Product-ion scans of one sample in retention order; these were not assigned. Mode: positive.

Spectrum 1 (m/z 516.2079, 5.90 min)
153.0549 (382) / 167.0705 (339) / 201.0914 (330) / 227.1082 (334) /
229.0864 (363) / 255.1030 (394) / 271.0974 (326) / 283.0963 (448) /
297.1122 (428) / 301.1073 (521) / 311.0914 (393) / 311.1279 (359) /
315.1227 (526) / 325.1065 (358) / 329.1017 (487) / 329.1383 (332) /
343.1181 (636) / 357.1346 (358) / 361.1283 (484) / 371.1106 (588) /
371.1498 (357) / 375.1039 (344) / 375.1458 (431) / 389.1210 (807) /
403.1367 (646) / 407.1308 (461) / 417.1078 (349) / 417.1625 (340) /
421.1482 (898) / 431.1243 (428) / 435.1717 (421) / 439.1592 (389) /
449.1394 (1000) / 463.1467 (403) / 467.1517 (640) / 481.1668 (678)

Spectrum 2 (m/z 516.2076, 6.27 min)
153.0550 (389) / 167.0710 (364) / 181.0860 (337) / 213.0914 (339) /
255.1029 (392) / 257.1173 (427) / 273.1125 (380) / 283.0962 (417) /
297.1120 (491) / 299.1274 (344) / 301.1073 (442) / 311.0914 (405) /
315.1229 (471) / 325.1067 (351) / 329.1019 (471) / 343.1180 (592) /
347.1124 (398) / 357.0965 (354) / 357.1339 (393) / 361.1289 (549) /
371.1096 (571) / 371.1546 (338) / 375.1022 (399) / 375.1484 (406) /
389.1199 (659) / 389.1685 (356) / 403.1345 (525) / 403.1770 (378) /
407.1306 (473) / 417.1087 (400) / 421.1486 (788) / 431.1799 (424) /
439.1617 (358) / 449.1375 (1000) / 467.1512 (758) / 481.1618 (491)

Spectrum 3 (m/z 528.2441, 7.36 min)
181.0859 (450) / 213.0922 (456) / 227.1078 (473) / 231.1016 (454) /
257.1171 (493) / 267.1045 (446) / 281.1173 (479) / 285.1122 (583) /
313.1069 (481) / 313.1436 (515) / 323.1285 (493) / 327.1224 (598) /
341.1016 (528) / 341.1389 (687) / 345.1334 (510) / 355.1175 (525) /
355.1549 (546) / 359.1129 (480) / 359.1477 (446) / 369.1334 (504) /
373.1256 (567) / 373.1674 (560) / 383.1528 (540) / 387.1463 (585) /
401.1213 (577) / 401.1656 (743) / 415.1821 (544) / 419.1232 (483) /
419.1800 (507) / 429.1578 (713) / 433.1948 (728) / 443.1717 (467) /
461.1899 (1000) / 479.1516 (722) / 479.2084 (573) / 493.2151 (581)

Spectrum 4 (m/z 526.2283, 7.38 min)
109.0650 (362) / 119.0858 (344) / 201.0919 (346) / 227.1075 (359) /
253.1235 (385) / 265.1241 (352) / 269.1173 (442) / 279.1014 (368) /
283.0970 (360) / 293.1164 (373) / 295.1333 (341) / 311.1281 (594) /
321.1118 (359) / 325.1440 (540) / 329.1390 (492) / 339.1226 (573) /
339.1602 (387) / 343.1546 (421) / 353.1386 (555) / 357.1340 (468) /
367.1173 (373) / 371.1512 (636) / 381.1310 (521) / 385.1679 (414) /
399.1403 (620) / 399.1908 (377) / 413.1564 (362) / 417.1537 (728) /
431.1681 (652) / 441.1435 (406) / 445.1432 (461) / 459.1594 (1000) /
477.1745 (938) / 491.1853 (521) / 491.2290 (388) / 509.1974 (387)

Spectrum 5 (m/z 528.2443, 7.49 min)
167.0710 (494) / 217.0862 (469) / 253.1247 (542) / 257.1173 (495) /
269.1175 (516) / 281.1174 (509) / 285.1121 (595) / 295.0970 (510) /
295.1328 (643) / 299.1280 (604) / 309.1120 (596) / 313.1070 (568) /
313.1440 (596) / 323.1273 (592) / 327.1232 (727) / 341.1023 (468) /
341.1386 (682) / 355.1168 (486) / 355.1545 (598) / 359.1512 (646) /
369.1355 (596) / 373.1261 (593) / 373.1676 (529) / 383.1508 (748) /
387.1471 (630) / 401.1208 (539) / 401.1648 (1000) / 419.1770 (998) /
433.1446 (480) / 433.1964 (741) / 443.1715 (467) / 447.1703 (553) /
461.1883 (786) / 479.1516 (631) / 479.2039 (895) / 493.2120 (613)

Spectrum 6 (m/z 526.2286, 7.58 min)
145.1010 (355) / 163.0751 (344) / 215.1075 (396) / 227.1077 (359) /
265.1238 (378) / 269.1172 (360) / 283.1327 (357) / 293.1171 (406) /
297.1122 (375) / 297.1486 (378) / 299.1284 (365) / 311.1274 (525) /
325.1436 (451) / 329.1384 (360) / 339.1229 (535) / 343.1542 (361) /
353.1382 (591) / 357.1334 (503) / 367.1154 (394) / 371.1491 (526) /
381.1295 (407) / 381.1748 (369) / 385.1251 (406) / 399.1410 (628) /
399.1825 (382) / 413.1570 (429) / 417.1531 (619) / 431.1678 (704) /
441.2008 (387) / 445.1402 (461) / 449.1819 (519) / 459.1585 (658) /
477.1729 (1000) / 491.1825 (485) / 491.2291 (494) / 509.2048 (342)

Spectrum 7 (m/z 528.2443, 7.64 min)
167.0708 (432) / 217.0863 (436) / 253.1246 (436) / 271.0981 (504) /
281.1170 (526) / 285.1123 (520) / 295.0960 (435) / 299.1280 (467) /
309.1118 (541) / 313.1069 (513) / 313.1436 (566) / 323.1277 (598) /
327.1233 (523) / 341.1022 (434) / 341.1387 (745) / 345.1336 (484) /
355.1173 (518) / 355.1545 (523) / 359.1491 (531) / 369.1332 (532) /
373.1246 (457) / 373.1673 (556) / 383.1494 (597) / 387.1415 (449) /
401.1209 (494) / 401.1636 (855) / 415.1816 (546) / 419.1314 (453) /
419.1786 (516) / 429.1579 (608) / 433.1948 (776) / 447.1734 (506) /
451.1485 (464) / 461.1860 (1000) / 479.2017 (853) / 493.2130 (516)

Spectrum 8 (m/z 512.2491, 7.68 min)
135.0806 (378) / 227.1078 (370) / 231.1018 (372) / 269.1173 (378) /
283.1331 (439) / 287.1279 (400) / 297.1124 (538) / 297.1487 (415) /
311.1279 (462) / 315.1230 (396) / 325.1069 (461) / 325.1436 (611) /
339.1222 (466) / 339.1595 (531) / 343.1176 (476) / 343.1548 (399) /
353.1386 (439) / 357.1335 (551) / 357.1706 (401) / 367.1555 (538) /
371.1493 (489) / 375.1423 (428) / 385.1264 (572) / 385.1656 (685) /
399.1845 (464) / 403.1317 (601) / 403.1852 (436) / 413.1645 (411) /
417.1450 (619) / 417.1925 (652) / 435.1577 (409) / 445.1938 (1000) /
459.1999 (412) / 463.1471 (690) / 463.2020 (589) / 477.2205 (688)

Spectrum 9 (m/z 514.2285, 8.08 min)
153.0551 (420) / 167.0710 (435) / 181.0861 (391) / 257.1179 (498) /
267.1028 (425) / 285.1126 (573) / 295.0966 (412) / 299.1279 (606) /
313.1069 (450) / 313.1440 (421) / 327.1228 (614) / 327.1600 (470) /
331.1179 (403) / 341.1385 (621) / 345.1335 (643) / 355.1177 (505) /
355.1547 (406) / 359.1121 (395) / 359.1491 (590) / 369.1312 (481) /
373.1273 (533) / 373.1669 (403) / 377.1619 (419) / 387.1437 (942) /
387.1827 (452) / 401.1596 (402) / 405.1545 (1000) / 415.1289 (469) /
415.1852 (425) / 419.1677 (682) / 433.1471 (636) / 437.1854 (566) /
447.1557 (751) / 447.2079 (426) / 465.1723 (943) / 479.1831 (463)

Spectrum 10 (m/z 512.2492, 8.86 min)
101.0599 (354) / 109.0648 (293) / 167.0704 (308) / 189.0914 (295) /
201.0917 (288) / 215.1067 (288) / 227.1083 (351) / 241.1236 (304) /
245.1175 (286) / 255.1039 (285) / 265.1220 (288) / 269.1180 (393) /
283.1327 (463) / 297.1124 (349) / 297.1489 (477) / 311.1278 (452) /
315.1590 (300) / 325.1435 (660) / 329.1385 (367) / 339.1592 (425) /
343.1172 (331) / 343.1542 (460) / 353.1384 (416) / 357.1323 (287) /
357.1701 (528) / 367.1531 (297) / 371.1491 (456) / 385.1654 (801) /
403.1786 (590) / 413.1563 (367) / 417.1947 (539) / 431.1727 (623) /
435.2112 (360) / 445.1837 (699) / 463.2024 (1000) / 477.2132 (322)

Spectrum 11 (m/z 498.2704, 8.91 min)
83.0494 (282) / 119.0855 (292) / 167.0708 (282) / 229.1226 (318) /
241.1229 (489) / 255.1390 (284) / 269.1173 (460) / 283.1327 (476) /
287.1277 (308) / 297.1121 (449) / 297.1487 (347) / 301.1439 (332) /
311.1278 (504) / 315.1230 (362) / 325.1434 (455) / 329.1388 (534) /
339.1226 (388) / 339.1599 (312) / 343.1545 (553) / 353.1753 (280) /
357.1332 (527) / 357.1710 (304) / 361.1641 (331) / 371.1489 (610) /
371.1869 (295) / 385.1630 (303) / 389.1598 (702) / 399.1372 (343) /
399.1874 (282) / 403.1719 (557) / 417.1510 (667) / 421.1889 (465) /
431.1622 (458) / 435.2385 (347) / 449.1770 (1000) / 481.2063 (353)

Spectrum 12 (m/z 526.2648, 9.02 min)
93.0700 (387) / 165.0911 (365) / 167.0706 (443) / 173.0960 (370) /
177.0916 (335) / 215.1070 (386) / 231.1028 (337) / 255.1022 (333) /
269.1174 (393) / 283.1332 (427) / 297.1486 (503) / 301.1441 (372) /
311.1275 (538) / 325.1436 (477) / 339.1220 (396) / 339.1595 (602) /
357.1342 (366) / 357.1708 (416) / 367.1542 (507) / 371.1883 (389) /
381.1715 (413) / 385.1229 (387) / 385.1676 (566) / 389.1548 (458) /
399.1838 (1000) / 403.1739 (339) / 417.1516 (473) / 417.1990 (682) /
427.1803 (422) / 431.2128 (756) / 445.1945 (481) / 449.1752 (389) /
459.2044 (729) / 477.1710 (577) / 477.2268 (729) / 491.2333 (444)

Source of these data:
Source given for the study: Ocean Environmental Samples
Instrument: Q Exactive
Study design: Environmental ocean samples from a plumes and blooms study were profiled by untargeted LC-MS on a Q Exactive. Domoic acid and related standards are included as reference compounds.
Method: Q Exactive LC-MS
Project: 220420 PlumesBlooms EnvMetabOrbi
MassIVE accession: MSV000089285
